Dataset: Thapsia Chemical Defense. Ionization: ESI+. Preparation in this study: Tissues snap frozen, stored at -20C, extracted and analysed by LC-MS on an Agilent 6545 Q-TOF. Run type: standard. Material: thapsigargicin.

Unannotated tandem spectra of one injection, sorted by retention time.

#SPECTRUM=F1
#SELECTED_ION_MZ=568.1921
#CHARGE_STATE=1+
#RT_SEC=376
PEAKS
355.070 <100%>
281.052 <83%>
237.080 <58%>
371.100 <38%>
415.037 <30%>
223.064 <27%>
147.065 <18%>
267.000 <16%>
503.108 <14%>
297.080 <13%>
341.018 <13%>
429.088 <10%>
73.046 <9%>
356.070 <6%>
END

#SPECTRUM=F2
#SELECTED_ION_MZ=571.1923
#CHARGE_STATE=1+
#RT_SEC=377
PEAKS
522.138 <100%>
506.105 <75%>
374.102 <44%>
283.050 <31%>
373.102 <25%>
371.098 <22%>
358.066 <20%>
372.100 <18%>
239.074 <18%>
571.198 <14%>
163.060 <14%>
225.062 <14%>
419.031 <13%>
207.068 <12%>
END

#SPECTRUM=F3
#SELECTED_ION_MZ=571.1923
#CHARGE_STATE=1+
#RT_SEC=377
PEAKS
357.067 <100%>
431.092 <86%>
358.067 <86%>
283.054 <81%>
373.100 <68%>
281.051 <64%>
284.049 <54%>
223.065 <40%>
282.051 <40%>
371.099 <39%>
225.068 <38%>
102.089 <32%>
73.049 <31%>
356.069 <31%>
END

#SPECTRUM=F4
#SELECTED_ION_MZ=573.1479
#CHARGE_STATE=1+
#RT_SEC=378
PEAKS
573.146 <100%>
238.078 <74%>
74.050 <71%>
73.046 <58%>
139.071 <49%>
283.043 <49%>
491.412 <23%>
238.106 <17%>
268.989 <14%>
270.004 <9%>
283.076 <9%>
74.081 <7%>
238.160 <6%>
269.125 <5%>
END

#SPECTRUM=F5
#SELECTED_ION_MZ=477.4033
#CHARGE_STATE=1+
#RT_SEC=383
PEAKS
186.221 <100%>
60.042 <65%>
477.400 <38%>
275.168 <27%>
171.113 <15%>
171.127 <8%>
376.259 <5%>
END

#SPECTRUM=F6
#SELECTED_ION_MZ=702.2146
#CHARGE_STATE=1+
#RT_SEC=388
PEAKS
73.047 <100%>
341.018 <84%>
266.999 <76%>
281.052 <76%>
355.070 <75%>
223.064 <35%>
207.033 <30%>
147.065 <29%>
149.044 <15%>
324.986 <7%>
356.072 <6%>
282.051 <4%>
339.039 <4%>
267.999 <4%>
END

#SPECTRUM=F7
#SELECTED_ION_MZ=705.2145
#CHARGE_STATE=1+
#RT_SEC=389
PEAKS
372.103 <100%>
432.088 <100%>
431.087 <98%>
374.099 <94%>
373.101 <92%>
356.070 <83%>
357.068 <67%>
281.052 <57%>
371.101 <51%>
448.123 <50%>
343.015 <49%>
355.071 <49%>
430.090 <49%>
224.063 <42%>
END

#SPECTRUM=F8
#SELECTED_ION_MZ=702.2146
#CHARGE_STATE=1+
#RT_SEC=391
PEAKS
371.101 <100%>
355.070 <93%>
429.089 <64%>
445.119 <46%>
223.064 <34%>
341.018 <30%>
281.052 <24%>
297.082 <24%>
372.103 <9%>
356.069 <7%>
430.089 <6%>
149.044 <5%>
266.998 <5%>
73.047 <5%>
END

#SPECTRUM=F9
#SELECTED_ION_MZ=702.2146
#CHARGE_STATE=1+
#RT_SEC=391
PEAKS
73.047 <100%>
281.052 <87%>
266.999 <84%>
341.019 <80%>
355.070 <70%>
223.064 <47%>
207.033 <34%>
147.067 <25%>
149.045 <13%>
324.988 <8%>
342.018 <6%>
326.965 <5%>
221.084 <4%>
356.067 <4%>
END

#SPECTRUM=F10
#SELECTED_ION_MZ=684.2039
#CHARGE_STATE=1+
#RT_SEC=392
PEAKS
429.090 <100%>
684.201 <43%>
341.018 <34%>
355.069 <33%>
221.084 <16%>
281.050 <12%>
73.047 <8%>
207.033 <4%>
295.101 <4%>
430.089 <3%>
400.981 <3%>
342.017 <3%>
223.064 <3%>
147.066 <2%>
END

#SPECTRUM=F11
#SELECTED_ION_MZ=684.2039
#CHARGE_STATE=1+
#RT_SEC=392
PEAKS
341.018 <100%>
73.047 <72%>
207.032 <32%>
147.065 <27%>
400.984 <22%>
221.084 <20%>
281.052 <19%>
266.998 <15%>
355.071 <14%>
324.986 <13%>
74.044 <4%>
339.040 <4%>
429.091 <4%>
624.399 <3%>
END

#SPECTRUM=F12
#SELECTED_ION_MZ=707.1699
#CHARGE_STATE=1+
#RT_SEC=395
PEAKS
707.170 <100%>
205.194 <2%>
577.512 <1%>
101.068 <1%>
445.121 <1%>
703.163 <1%>
578.515 <1%>
378.932 <1%>
407.867 <1%>
427.216 <1%>
END

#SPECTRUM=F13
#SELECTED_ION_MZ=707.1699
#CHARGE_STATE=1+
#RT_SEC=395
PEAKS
707.170 <100%>
595.471 <2%>
703.844 <2%>
703.104 <1%>
573.482 <1%>
450.110 <1%>
703.971 <1%>
522.413 <1%>
703.530 <1%>
703.072 <1%>
END

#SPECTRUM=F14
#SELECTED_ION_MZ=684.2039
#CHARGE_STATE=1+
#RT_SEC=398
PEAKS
429.089 <100%>
684.202 <41%>
355.070 <33%>
341.018 <29%>
221.084 <20%>
281.052 <11%>
295.104 <9%>
430.090 <9%>
147.066 <6%>
207.033 <4%>
400.985 <4%>
429.164 <3%>
429.198 <2%>
73.046 <2%>
END

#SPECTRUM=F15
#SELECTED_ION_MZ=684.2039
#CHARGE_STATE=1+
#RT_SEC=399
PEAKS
341.019 <100%>
73.046 <98%>
267.000 <38%>
147.066 <36%>
207.032 <36%>
221.084 <29%>
281.052 <22%>
355.070 <17%>
400.987 <9%>
324.987 <8%>
355.009 <3%>
415.038 <3%>
131.035 <3%>
429.087 <3%>
END

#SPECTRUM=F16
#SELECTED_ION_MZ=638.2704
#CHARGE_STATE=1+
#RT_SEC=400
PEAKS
371.102 <100%>
355.071 <85%>
307.158 <50%>
223.063 <43%>
439.167 <19%>
455.197 <19%>
281.052 <16%>
73.047 <16%>
297.084 <15%>
179.002 <14%>
267.035 <13%>
381.178 <8%>
224.071 <7%>
513.173 <6%>
END

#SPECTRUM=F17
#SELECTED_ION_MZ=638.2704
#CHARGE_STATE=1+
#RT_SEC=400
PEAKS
193.017 <100%>
73.046 <75%>
281.052 <59%>
207.033 <54%>
267.037 <51%>
266.999 <50%>
307.157 <44%>
179.001 <42%>
223.063 <41%>
253.018 <41%>
355.070 <40%>
251.094 <22%>
252.980 <19%>
224.063 <11%>
END

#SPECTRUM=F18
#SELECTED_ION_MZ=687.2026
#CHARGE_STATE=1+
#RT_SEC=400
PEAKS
687.205 <100%>
431.088 <10%>
575.503 <7%>
221.085 <5%>
670.191 <4%>
207.029 <3%>
355.068 <3%>
430.091 <3%>
356.065 <2%>
344.016 <2%>
682.806 <2%>
619.526 <2%>
147.065 <2%>
357.719 <1%>
END

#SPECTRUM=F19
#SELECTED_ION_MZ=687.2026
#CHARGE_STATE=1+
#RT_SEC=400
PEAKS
687.203 <100%>
430.088 <63%>
432.086 <57%>
431.090 <43%>
355.069 <35%>
221.083 <28%>
429.086 <26%>
344.016 <25%>
207.030 <20%>
73.046 <19%>
575.506 <19%>
60.060 <18%>
341.019 <17%>
358.070 <15%>
END

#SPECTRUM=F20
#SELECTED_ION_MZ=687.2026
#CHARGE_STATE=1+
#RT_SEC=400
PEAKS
73.047 <100%>
342.020 <36%>
222.084 <35%>
343.017 <32%>
223.080 <28%>
209.028 <28%>
344.018 <24%>
341.026 <18%>
221.084 <15%>
268.998 <14%>
283.047 <13%>
284.048 <12%>
210.028 <12%>
43.054 <11%>
END

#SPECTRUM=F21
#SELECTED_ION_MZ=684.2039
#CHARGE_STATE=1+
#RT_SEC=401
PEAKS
429.089 <100%>
684.205 <35%>
355.071 <33%>
341.019 <27%>
281.051 <13%>
221.085 <12%>
207.033 <7%>
430.091 <7%>
147.065 <5%>
73.047 <5%>
267.000 <4%>
295.102 <3%>
445.121 <2%>
297.078 <1%>
END

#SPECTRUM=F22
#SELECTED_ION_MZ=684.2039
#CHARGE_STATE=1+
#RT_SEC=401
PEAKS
73.046 <100%>
341.018 <92%>
266.999 <55%>
221.084 <48%>
207.031 <45%>
147.064 <36%>
281.052 <30%>
355.070 <20%>
342.018 <12%>
400.986 <10%>
223.061 <7%>
324.988 <5%>
73.088 <4%>
429.089 <3%>
END

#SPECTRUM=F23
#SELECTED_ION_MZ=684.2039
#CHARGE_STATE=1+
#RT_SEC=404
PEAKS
73.047 <100%>
341.019 <71%>
221.085 <45%>
147.066 <34%>
266.999 <31%>
207.032 <28%>
355.071 <27%>
281.051 <20%>
400.984 <13%>
342.019 <9%>
429.087 <9%>
324.984 <8%>
326.967 <7%>
223.064 <5%>
END

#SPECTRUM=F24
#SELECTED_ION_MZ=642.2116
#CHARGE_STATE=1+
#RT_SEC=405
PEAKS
355.071 <100%>
371.104 <43%>
281.052 <24%>
237.079 <20%>
429.091 <12%>
341.014 <11%>
223.062 <11%>
445.119 <9%>
372.103 <8%>
385.112 <8%>
356.070 <7%>
415.038 <7%>
355.163 <5%>
400.233 <5%>
END

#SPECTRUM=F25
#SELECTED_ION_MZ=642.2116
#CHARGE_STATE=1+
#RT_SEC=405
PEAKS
267.000 <100%>
73.046 <84%>
237.080 <65%>
281.052 <43%>
147.066 <26%>
355.071 <20%>
207.032 <19%>
207.069 <13%>
268.001 <10%>
45.015 <10%>
223.064 <9%>
283.153 <9%>
163.058 <7%>
73.079 <7%>
END

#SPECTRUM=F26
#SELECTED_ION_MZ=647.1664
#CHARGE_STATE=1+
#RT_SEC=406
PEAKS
647.167 <100%>
269.994 <22%>
359.061 <20%>
614.237 <15%>
238.076 <7%>
591.720 <7%>
434.297 <5%>
345.325 <3%>
270.031 <2%>
614.309 <2%>
359.115 <2%>
356.706 <1%>
359.155 <1%>
END

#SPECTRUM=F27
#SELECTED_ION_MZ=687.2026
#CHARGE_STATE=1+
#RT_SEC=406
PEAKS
687.205 <100%>
575.504 <11%>
44.050 <7%>
357.073 <6%>
355.066 <5%>
430.085 <5%>
432.093 <4%>
336.324 <4%>
223.081 <4%>
149.060 <4%>
490.061 <3%>
268.009 <3%>
342.651 <2%>
403.989 <2%>
END

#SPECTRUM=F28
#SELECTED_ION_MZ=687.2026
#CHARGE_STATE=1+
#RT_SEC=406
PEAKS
687.205 <100%>
356.074 <83%>
430.095 <75%>
431.086 <61%>
432.085 <54%>
575.501 <30%>
355.072 <29%>
222.087 <28%>
372.099 <27%>
342.016 <27%>
298.104 <23%>
221.083 <22%>
209.027 <22%>
433.083 <18%>
END

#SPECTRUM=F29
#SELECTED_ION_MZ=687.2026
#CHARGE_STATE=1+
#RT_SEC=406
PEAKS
73.047 <100%>
147.064 <92%>
343.020 <77%>
344.017 <50%>
267.999 <42%>
221.084 <38%>
342.017 <37%>
222.085 <32%>
208.030 <29%>
163.185 <26%>
341.017 <25%>
209.031 <23%>
223.079 <22%>
358.069 <21%>
END

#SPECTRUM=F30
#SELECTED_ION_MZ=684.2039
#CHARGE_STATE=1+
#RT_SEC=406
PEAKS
684.205 <100%>
429.089 <14%>
355.070 <6%>
221.084 <3%>
430.092 <2%>
341.019 <2%>
73.046 <2%>
147.064 <2%>
281.050 <1%>
489.051 <1%>
563.070 <1%>
445.122 <1%>
295.098 <1%>
371.100 <1%>
END

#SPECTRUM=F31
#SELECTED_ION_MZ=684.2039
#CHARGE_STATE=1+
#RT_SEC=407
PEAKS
341.018 <100%>
73.046 <85%>
221.084 <28%>
147.065 <25%>
207.032 <25%>
281.052 <22%>
266.999 <19%>
355.072 <11%>
324.986 <7%>
400.984 <7%>
268.000 <6%>
223.063 <4%>
73.079 <4%>
356.066 <4%>
END

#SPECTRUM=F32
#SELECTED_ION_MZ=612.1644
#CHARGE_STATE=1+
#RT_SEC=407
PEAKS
297.083 <100%>
612.164 <84%>
355.070 <75%>
371.102 <46%>
595.134 <38%>
281.052 <33%>
223.064 <28%>
299.062 <18%>
373.082 <14%>
102.074 <11%>
281.131 <9%>
186.220 <6%>
596.131 <6%>
571.288 <6%>
END

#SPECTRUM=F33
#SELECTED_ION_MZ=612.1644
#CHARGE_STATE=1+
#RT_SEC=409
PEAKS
355.070 <100%>
297.085 <69%>
223.065 <30%>
281.051 <29%>
282.052 <21%>
313.273 <17%>
500.239 <16%>
556.310 <10%>
571.397 <9%>
186.225 <9%>
499.234 <9%>
371.101 <7%>
208.033 <6%>
556.455 <6%>
END

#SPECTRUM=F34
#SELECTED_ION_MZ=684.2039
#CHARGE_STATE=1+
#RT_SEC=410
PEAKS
341.019 <100%>
73.047 <86%>
221.085 <44%>
266.998 <36%>
281.051 <29%>
147.065 <24%>
207.032 <17%>
355.070 <12%>
400.987 <12%>
222.084 <6%>
324.986 <6%>
74.045 <5%>
208.034 <4%>
415.032 <4%>
END

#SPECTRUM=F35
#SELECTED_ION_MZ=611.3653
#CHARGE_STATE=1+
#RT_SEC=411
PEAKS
499.240 <100%>
611.365 <85%>
555.302 <70%>
498.272 <8%>
556.307 <8%>
556.544 <7%>
499.325 <5%>
499.818 <4%>
499.666 <4%>
496.496 <3%>
186.219 <3%>
119.845 <3%>
555.143 <3%>
445.663 <2%>
END

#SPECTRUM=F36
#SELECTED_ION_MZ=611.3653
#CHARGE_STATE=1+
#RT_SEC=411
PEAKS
443.179 <100%>
499.240 <65%>
387.117 <59%>
500.245 <14%>
552.267 <10%>
555.294 <7%>
443.536 <7%>
388.124 <4%>
207.028 <4%>
387.340 <4%>
500.077 <4%>
387.381 <3%>
281.045 <3%>
500.578 <3%>
END

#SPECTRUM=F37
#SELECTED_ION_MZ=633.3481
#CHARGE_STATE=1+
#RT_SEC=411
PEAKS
633.350 <100%>
97.064 <18%>
61.047 <16%>
225.157 <4%>
97.084 <2%>
97.105 <1%>
END

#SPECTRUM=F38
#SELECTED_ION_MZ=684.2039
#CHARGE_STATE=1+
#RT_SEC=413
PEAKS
684.202 <100%>
429.092 <12%>
355.071 <8%>
73.046 <3%>
45.015 <3%>
221.082 <3%>
147.065 <3%>
415.030 <2%>
667.451 <2%>
430.095 <2%>
616.487 <2%>
281.051 <2%>
523.252 <2%>
651.142 <2%>
END

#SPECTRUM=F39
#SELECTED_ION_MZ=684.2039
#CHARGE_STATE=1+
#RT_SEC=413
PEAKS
429.087 <100%>
355.070 <75%>
341.018 <57%>
684.201 <46%>
295.104 <32%>
207.032 <31%>
221.084 <31%>
430.090 <18%>
73.047 <17%>
281.051 <11%>
445.117 <7%>
222.085 <4%>
342.019 <4%>
342.090 <4%>
END

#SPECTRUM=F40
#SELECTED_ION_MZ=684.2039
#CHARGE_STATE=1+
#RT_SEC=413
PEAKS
341.017 <100%>
73.047 <75%>
147.065 <55%>
221.084 <41%>
207.033 <39%>
266.998 <30%>
281.051 <29%>
355.072 <11%>
295.101 <8%>
160.088 <8%>
400.983 <8%>
324.985 <7%>
223.063 <7%>
147.154 <6%>
END

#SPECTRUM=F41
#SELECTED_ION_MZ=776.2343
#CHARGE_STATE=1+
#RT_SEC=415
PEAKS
355.070 <100%>
73.046 <78%>
281.051 <73%>
341.019 <70%>
266.998 <62%>
223.064 <38%>
207.032 <37%>
147.064 <29%>
429.089 <14%>
371.098 <14%>
221.084 <12%>
356.072 <8%>
342.017 <7%>
415.032 <6%>
END

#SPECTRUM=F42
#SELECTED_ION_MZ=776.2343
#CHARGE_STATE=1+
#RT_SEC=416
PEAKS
371.103 <100%>
429.089 <50%>
281.051 <47%>
445.122 <43%>
355.071 <41%>
503.110 <28%>
297.082 <22%>
223.064 <21%>
341.017 <19%>
519.142 <8%>
372.103 <6%>
446.117 <5%>
356.074 <5%>
415.039 <4%>
END

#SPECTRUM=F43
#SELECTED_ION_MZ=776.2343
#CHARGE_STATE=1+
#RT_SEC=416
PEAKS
355.071 <100%>
341.018 <88%>
73.046 <83%>
281.052 <64%>
266.999 <60%>
223.064 <39%>
207.033 <19%>
147.064 <6%>
221.087 <6%>
149.044 <6%>
342.016 <5%>
429.091 <5%>
356.071 <4%>
297.080 <4%>
END

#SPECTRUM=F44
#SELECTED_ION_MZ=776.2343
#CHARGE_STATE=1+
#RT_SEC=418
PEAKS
776.232 <100%>
371.103 <49%>
445.121 <40%>
741.194 <30%>
503.106 <29%>
519.138 <17%>
223.062 <13%>
429.087 <13%>
595.158 <9%>
341.017 <8%>
389.104 <8%>
355.071 <7%>
281.052 <7%>
297.084 <7%>
END

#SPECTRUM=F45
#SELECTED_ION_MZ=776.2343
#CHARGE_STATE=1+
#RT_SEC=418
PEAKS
371.101 <100%>
429.089 <59%>
445.120 <43%>
355.070 <31%>
281.049 <29%>
223.065 <21%>
297.084 <17%>
73.046 <14%>
503.111 <10%>
267.000 <8%>
415.037 <8%>
149.045 <8%>
341.017 <7%>
42.999 <6%>
END

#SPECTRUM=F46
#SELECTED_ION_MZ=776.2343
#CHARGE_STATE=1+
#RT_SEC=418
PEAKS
341.017 <100%>
355.071 <86%>
281.050 <62%>
73.046 <41%>
266.999 <39%>
415.039 <23%>
223.064 <21%>
356.070 <17%>
207.033 <15%>
282.051 <12%>
371.101 <11%>
326.970 <11%>
147.067 <11%>
74.046 <9%>
END

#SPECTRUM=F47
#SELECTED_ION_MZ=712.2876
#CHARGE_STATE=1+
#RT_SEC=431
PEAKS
455.201 <100%>
381.179 <53%>
371.100 <44%>
307.152 <43%>
323.099 <41%>
598.493 <40%>
281.050 <39%>
341.018 <32%>
102.090 <32%>
429.090 <30%>
355.071 <29%>
439.164 <27%>
588.395 <23%>
428.038 <19%>
END

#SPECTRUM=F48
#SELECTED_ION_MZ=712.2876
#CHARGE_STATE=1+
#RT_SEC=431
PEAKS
281.050 <100%>
355.073 <83%>
341.017 <64%>
309.079 <43%>
73.046 <25%>
102.091 <24%>
341.042 <24%>
252.980 <23%>
113.061 <20%>
162.136 <16%>
355.344 <14%>
207.030 <13%>
149.043 <11%>
267.030 <9%>
END

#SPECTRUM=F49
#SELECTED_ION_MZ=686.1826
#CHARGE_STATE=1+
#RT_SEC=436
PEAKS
355.071 <100%>
371.102 <75%>
297.082 <28%>
429.090 <22%>
223.063 <22%>
341.016 <21%>
281.050 <20%>
686.187 <12%>
73.046 <12%>
372.105 <11%>
266.998 <11%>
431.089 <7%>
430.084 <6%>
371.826 <5%>
END

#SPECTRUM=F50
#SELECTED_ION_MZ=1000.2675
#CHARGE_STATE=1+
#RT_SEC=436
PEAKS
371.102 <100%>
445.120 <57%>
355.070 <38%>
299.064 <20%>
223.066 <18%>
297.085 <16%>
429.089 <14%>
281.052 <12%>
521.118 <7%>
356.066 <6%>
1000.264 <6%>
431.078 <5%>
341.019 <5%>
339.404 <4%>
END

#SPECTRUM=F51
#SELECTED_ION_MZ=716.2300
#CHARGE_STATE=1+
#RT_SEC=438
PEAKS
267.000 <100%>
237.079 <83%>
355.069 <82%>
281.051 <77%>
73.045 <61%>
341.017 <45%>
147.067 <42%>
429.083 <21%>
400.983 <17%>
44.050 <13%>
208.029 <13%>
164.982 <12%>
163.059 <10%>
355.735 <10%>
END

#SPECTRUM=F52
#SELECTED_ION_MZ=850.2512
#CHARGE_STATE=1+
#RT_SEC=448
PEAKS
371.100 <100%>
355.072 <59%>
445.119 <49%>
281.052 <36%>
429.088 <30%>
297.083 <23%>
356.072 <21%>
372.106 <20%>
223.065 <17%>
341.014 <16%>
242.285 <13%>
73.047 <13%>
850.260 <11%>
88.076 <11%>
END

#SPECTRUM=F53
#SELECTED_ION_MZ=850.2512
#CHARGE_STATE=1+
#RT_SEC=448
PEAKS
371.101 <100%>
355.071 <70%>
445.120 <57%>
429.089 <33%>
223.064 <18%>
281.052 <14%>
297.080 <13%>
503.108 <12%>
186.220 <9%>
356.068 <8%>
266.999 <8%>
265.144 <7%>
341.018 <6%>
577.129 <5%>
END

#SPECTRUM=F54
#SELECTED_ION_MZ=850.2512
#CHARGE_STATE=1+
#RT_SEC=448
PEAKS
355.072 <100%>
281.052 <94%>
73.047 <64%>
341.019 <62%>
266.999 <56%>
207.032 <28%>
223.064 <22%>
371.100 <21%>
147.065 <14%>
356.066 <12%>
430.097 <11%>
242.287 <10%>
45.014 <9%>
74.046 <9%>
END

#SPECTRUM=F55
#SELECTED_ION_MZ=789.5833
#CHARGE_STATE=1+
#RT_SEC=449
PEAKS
102.090 <100%>
789.581 <31%>
60.044 <30%>
102.073 <16%>
103.095 <12%>
686.872 <9%>
61.047 <7%>
102.140 <2%>
786.596 <2%>
102.885 <2%>
60.074 <1%>
END

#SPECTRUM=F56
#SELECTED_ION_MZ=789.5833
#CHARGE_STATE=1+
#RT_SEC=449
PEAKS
60.043 <100%>
101.070 <40%>
61.047 <30%>
460.944 <7%>
103.134 <5%>
60.079 <3%>
343.152 <2%>
270.243 <2%>
61.083 <2%>
END

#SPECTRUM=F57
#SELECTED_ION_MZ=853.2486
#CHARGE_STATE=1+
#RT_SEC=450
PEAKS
853.249 <100%>
818.213 <44%>
371.098 <31%>
445.123 <22%>
819.212 <21%>
357.069 <20%>
446.123 <18%>
374.101 <17%>
719.561 <17%>
297.081 <16%>
357.039 <16%>
520.146 <13%>
356.070 <13%>
579.121 <10%>
END

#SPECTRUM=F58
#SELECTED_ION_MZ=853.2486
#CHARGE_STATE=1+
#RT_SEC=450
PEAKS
73.047 <100%>
357.065 <99%>
355.067 <58%>
281.047 <57%>
295.264 <48%>
343.019 <44%>
429.080 <42%>
207.030 <41%>
208.031 <40%>
324.987 <38%>
344.016 <38%>
223.065 <35%>
432.081 <31%>
266.999 <28%>
END

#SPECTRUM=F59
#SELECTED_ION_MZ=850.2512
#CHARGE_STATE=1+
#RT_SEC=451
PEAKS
355.070 <100%>
341.017 <53%>
281.050 <40%>
266.999 <21%>
223.064 <19%>
147.064 <16%>
371.098 <12%>
221.084 <12%>
73.047 <11%>
429.089 <9%>
356.070 <8%>
415.036 <7%>
326.967 <7%>
186.220 <6%>
END

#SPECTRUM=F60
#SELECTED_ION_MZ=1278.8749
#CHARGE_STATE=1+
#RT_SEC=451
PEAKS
102.090 <100%>
60.043 <91%>
321.242 <13%>
101.969 <12%>
289.314 <9%>
101.070 <4%>
237.233 <3%>
624.872 <3%>
321.292 <2%>
241.988 <2%>
150.150 <2%>
60.074 <2%>
101.091 <1%>
END

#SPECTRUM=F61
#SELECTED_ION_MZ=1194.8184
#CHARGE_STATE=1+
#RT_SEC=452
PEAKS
1194.820 <100%>
619.283 <17%>
1192.191 <8%>
729.272 <7%>
897.472 <6%>
841.411 <5%>
748.458 <5%>
733.270 <4%>
729.429 <2%>
285.266 <1%>
1192.320 <1%>
729.494 <1%>
END

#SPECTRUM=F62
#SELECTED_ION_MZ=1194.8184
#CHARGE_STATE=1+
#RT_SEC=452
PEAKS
729.293 <100%>
563.228 <94%>
731.419 <54%>
1194.809 <43%>
899.587 <36%>
511.393 <28%>
619.288 <28%>
785.355 <25%>
954.550 <22%>
616.282 <18%>
730.615 <16%>
1148.861 <15%>
712.275 <13%>
1187.207 <13%>
END

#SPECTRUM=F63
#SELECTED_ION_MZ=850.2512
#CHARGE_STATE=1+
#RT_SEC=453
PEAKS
355.070 <100%>
445.118 <48%>
371.101 <41%>
429.086 <34%>
297.083 <30%>
149.046 <22%>
281.050 <16%>
341.022 <14%>
519.131 <13%>
186.220 <12%>
223.064 <8%>
415.029 <8%>
371.385 <8%>
594.304 <4%>
END

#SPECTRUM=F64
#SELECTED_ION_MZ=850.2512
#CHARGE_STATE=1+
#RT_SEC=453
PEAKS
341.018 <100%>
355.070 <96%>
186.221 <92%>
415.037 <53%>
266.998 <49%>
73.045 <39%>
429.088 <22%>
342.021 <20%>
356.075 <18%>
221.087 <15%>
281.052 <12%>
355.437 <12%>
238.891 <8%>
223.059 <6%>
END

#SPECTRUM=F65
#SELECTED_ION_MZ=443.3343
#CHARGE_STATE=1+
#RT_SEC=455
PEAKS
443.337 <100%>
60.044 <36%>
83.939 <4%>
60.079 <3%>
END

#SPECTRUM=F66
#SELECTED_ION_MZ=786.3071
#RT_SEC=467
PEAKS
60.045 <100%>
73.046 <91%>
307.157 <81%>
266.999 <65%>
281.050 <62%>
223.063 <45%>
341.018 <42%>
355.073 <41%>
193.016 <37%>
267.032 <31%>
253.020 <24%>
207.033 <19%>
341.051 <18%>
252.982 <15%>
END

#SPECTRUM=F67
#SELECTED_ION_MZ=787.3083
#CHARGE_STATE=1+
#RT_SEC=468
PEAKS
266.998 <100%>
73.045 <57%>
267.034 <56%>
355.069 <50%>
157.141 <42%>
281.049 <41%>
342.017 <39%>
328.038 <39%>
193.016 <38%>
86.105 <37%>
179.998 <36%>
207.030 <34%>
383.103 <33%>
341.051 <29%>
END

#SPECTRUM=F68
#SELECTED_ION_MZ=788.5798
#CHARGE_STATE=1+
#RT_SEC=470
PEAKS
102.091 <100%>
60.044 <51%>
447.116 <21%>
446.117 <21%>
753.271 <15%>
788.577 <12%>
455.200 <10%>
383.170 <7%>
73.046 <6%>
307.157 <5%>
297.079 <5%>
729.486 <4%>
299.079 <4%>
514.182 <4%>
END

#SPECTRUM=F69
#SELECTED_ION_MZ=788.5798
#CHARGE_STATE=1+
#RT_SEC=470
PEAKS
102.091 <100%>
60.044 <86%>
371.100 <12%>
447.121 <12%>
457.196 <11%>
223.061 <11%>
381.176 <9%>
372.100 <8%>
429.086 <7%>
373.094 <7%>
431.084 <6%>
101.073 <6%>
531.209 <5%>
456.193 <5%>
END

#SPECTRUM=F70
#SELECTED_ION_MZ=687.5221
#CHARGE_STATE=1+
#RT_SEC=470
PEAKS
101.071 <100%>
102.091 <88%>
103.094 <54%>
575.495 <50%>
401.133 <31%>
587.438 <29%>
576.040 <23%>
576.505 <23%>
586.433 <22%>
101.885 <22%>
433.737 <14%>
220.050 <13%>
576.769 <12%>
102.112 <11%>
END

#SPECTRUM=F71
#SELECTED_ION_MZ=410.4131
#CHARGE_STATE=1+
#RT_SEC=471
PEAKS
187.225 <100%>
186.221 <45%>
71.085 <19%>
188.229 <9%>
131.162 <8%>
72.078 <3%>
END

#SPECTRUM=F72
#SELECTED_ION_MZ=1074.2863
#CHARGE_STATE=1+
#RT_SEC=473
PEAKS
1074.285 <100%>
371.100 <85%>
102.090 <25%>
297.081 <19%>
445.122 <18%>
667.176 <17%>
372.101 <14%>
519.141 <13%>
101.067 <10%>
429.090 <8%>
355.071 <7%>
1055.787 <6%>
521.125 <6%>
242.273 <6%>
END

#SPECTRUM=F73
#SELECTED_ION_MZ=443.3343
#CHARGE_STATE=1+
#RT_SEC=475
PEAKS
275.106 <100%>
443.340 <78%>
46.061 <31%>
43.937 <19%>
371.348 <17%>
46.070 <16%>
270.221 <15%>
275.164 <4%>
END

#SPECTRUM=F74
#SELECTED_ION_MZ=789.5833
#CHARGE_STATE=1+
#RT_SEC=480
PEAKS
102.091 <100%>
789.582 <59%>
60.043 <31%>
103.094 <28%>
371.100 <13%>
503.102 <12%>
221.085 <12%>
237.075 <12%>
445.117 <9%>
297.083 <7%>
429.086 <5%>
102.120 <5%>
60.058 <4%>
203.245 <4%>
END

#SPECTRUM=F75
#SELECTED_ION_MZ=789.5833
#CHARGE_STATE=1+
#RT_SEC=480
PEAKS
60.044 <100%>
266.999 <18%>
237.079 <15%>
102.091 <12%>
73.046 <11%>
355.066 <11%>
341.051 <10%>
88.047 <9%>
147.065 <8%>
700.563 <6%>
239.967 <5%>
61.048 <5%>
60.083 <5%>
429.090 <4%>
END

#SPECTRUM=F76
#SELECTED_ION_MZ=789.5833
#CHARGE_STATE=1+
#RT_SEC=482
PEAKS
102.091 <100%>
789.580 <21%>
60.044 <18%>
371.100 <18%>
503.108 <14%>
741.196 <14%>
103.093 <9%>
519.145 <5%>
356.213 <5%>
429.084 <3%>
355.070 <2%>
593.157 <2%>
493.059 <2%>
102.140 <2%>
END

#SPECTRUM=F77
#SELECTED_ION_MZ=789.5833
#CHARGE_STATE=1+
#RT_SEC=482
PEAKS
60.044 <100%>
237.079 <44%>
147.064 <18%>
266.998 <17%>
355.067 <13%>
102.091 <13%>
281.049 <10%>
261.168 <9%>
371.100 <8%>
81.069 <8%>
252.727 <7%>
103.095 <6%>
223.064 <5%>
60.084 <4%>
END

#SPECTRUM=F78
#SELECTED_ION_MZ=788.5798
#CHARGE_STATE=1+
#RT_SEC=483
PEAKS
102.091 <100%>
60.044 <32%>
788.581 <23%>
101.071 <5%>
44.047 <4%>
102.141 <3%>
59.048 <2%>
700.825 <2%>
783.955 <2%>
337.667 <2%>
60.074 <1%>
372.929 <1%>
664.705 <1%>
END

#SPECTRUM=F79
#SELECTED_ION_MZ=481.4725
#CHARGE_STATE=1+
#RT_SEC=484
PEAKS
240.232 <100%>
88.074 <37%>
45.033 <24%>
254.252 <19%>
89.058 <13%>
44.048 <12%>
72.042 <10%>
242.249 <9%>
243.011 <5%>
90.075 <5%>
240.304 <5%>
432.140 <4%>
224.233 <4%>
462.302 <2%>
END

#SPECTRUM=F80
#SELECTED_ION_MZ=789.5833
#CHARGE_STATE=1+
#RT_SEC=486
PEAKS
102.091 <100%>
60.045 <65%>
103.089 <9%>
741.188 <6%>
493.364 <5%>
102.134 <4%>
741.603 <3%>
253.068 <2%>
429.093 <2%>
END

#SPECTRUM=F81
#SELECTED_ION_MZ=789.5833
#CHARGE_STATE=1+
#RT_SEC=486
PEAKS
102.091 <100%>
60.044 <73%>
103.088 <13%>
101.069 <6%>
186.221 <5%>
429.088 <5%>
103.109 <4%>
356.185 <3%>
683.005 <3%>
263.149 <3%>
102.139 <3%>
355.069 <3%>
304.261 <3%>
488.796 <2%>
END

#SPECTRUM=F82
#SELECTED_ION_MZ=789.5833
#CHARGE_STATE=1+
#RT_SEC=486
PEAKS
60.044 <100%>
102.091 <40%>
61.047 <11%>
103.093 <7%>
230.244 <6%>
60.074 <5%>
101.072 <4%>
508.703 <4%>
784.237 <4%>
355.068 <3%>
682.131 <3%>
73.046 <3%>
44.048 <3%>
59.058 <2%>
END

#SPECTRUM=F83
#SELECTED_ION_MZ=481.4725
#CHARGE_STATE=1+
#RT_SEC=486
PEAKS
481.472 <100%>
240.233 <19%>
102.088 <9%>
239.148 <9%>
283.177 <8%>
465.377 <5%>
240.282 <4%>
305.759 <3%>
449.359 <2%>
240.901 <1%>
462.786 <1%>
246.790 <1%>
283.237 <1%>
END

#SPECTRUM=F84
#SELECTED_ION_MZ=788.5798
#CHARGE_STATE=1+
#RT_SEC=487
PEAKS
102.091 <100%>
60.044 <75%>
788.580 <19%>
103.094 <9%>
60.083 <3%>
102.141 <2%>
60.093 <2%>
376.280 <2%>
108.997 <1%>
575.501 <1%>
336.964 <1%>
END

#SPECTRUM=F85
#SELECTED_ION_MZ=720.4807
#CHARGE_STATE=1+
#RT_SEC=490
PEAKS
60.043 <100%>
102.091 <26%>
60.072 <7%>
60.092 <5%>
148.980 <3%>
644.934 <1%>
END

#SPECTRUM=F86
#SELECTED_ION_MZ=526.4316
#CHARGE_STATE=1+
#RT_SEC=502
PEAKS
526.434 <100%>
327.201 <86%>
133.086 <51%>
509.408 <18%>
328.201 <18%>
89.059 <16%>
465.388 <7%>
195.122 <5%>
524.873 <3%>
183.171 <3%>
327.288 <3%>
330.349 <2%>
177.105 <2%>
327.668 <1%>
END

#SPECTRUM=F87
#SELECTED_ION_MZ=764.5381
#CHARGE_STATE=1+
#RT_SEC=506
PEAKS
102.091 <100%>
60.044 <38%>
764.538 <38%>
102.132 <5%>
101.071 <3%>
663.459 <2%>
186.220 <2%>
60.084 <1%>
END

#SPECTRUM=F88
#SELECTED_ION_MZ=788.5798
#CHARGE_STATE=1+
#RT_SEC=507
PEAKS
102.091 <100%>
788.579 <21%>
60.044 <18%>
101.072 <4%>
61.048 <3%>
102.139 <3%>
103.094 <2%>
103.016 <1%>
END

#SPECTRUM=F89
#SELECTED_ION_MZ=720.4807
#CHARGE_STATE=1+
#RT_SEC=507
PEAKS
60.044 <100%>
102.091 <88%>
720.481 <50%>
539.348 <8%>
340.349 <8%>
60.083 <3%>
60.092 <3%>
540.107 <3%>
475.924 <2%>
539.395 <1%>
END

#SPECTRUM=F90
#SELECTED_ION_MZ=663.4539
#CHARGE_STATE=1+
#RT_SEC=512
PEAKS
495.268 <100%>
439.204 <59%>
383.142 <25%>
57.069 <12%>
663.463 <8%>
363.173 <7%>
438.015 <7%>
133.100 <7%>
60.042 <6%>
551.330 <6%>
327.079 <6%>
265.194 <5%>
496.324 <4%>
439.977 <4%>
END

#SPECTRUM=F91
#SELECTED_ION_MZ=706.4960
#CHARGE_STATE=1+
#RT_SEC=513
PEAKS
663.454 <100%>
607.392 <32%>
551.328 <16%>
495.266 <8%>
664.458 <7%>
44.048 <4%>
60.043 <4%>
88.073 <4%>
102.091 <4%>
663.554 <4%>
577.514 <3%>
614.535 <3%>
327.079 <2%>
608.391 <2%>
END
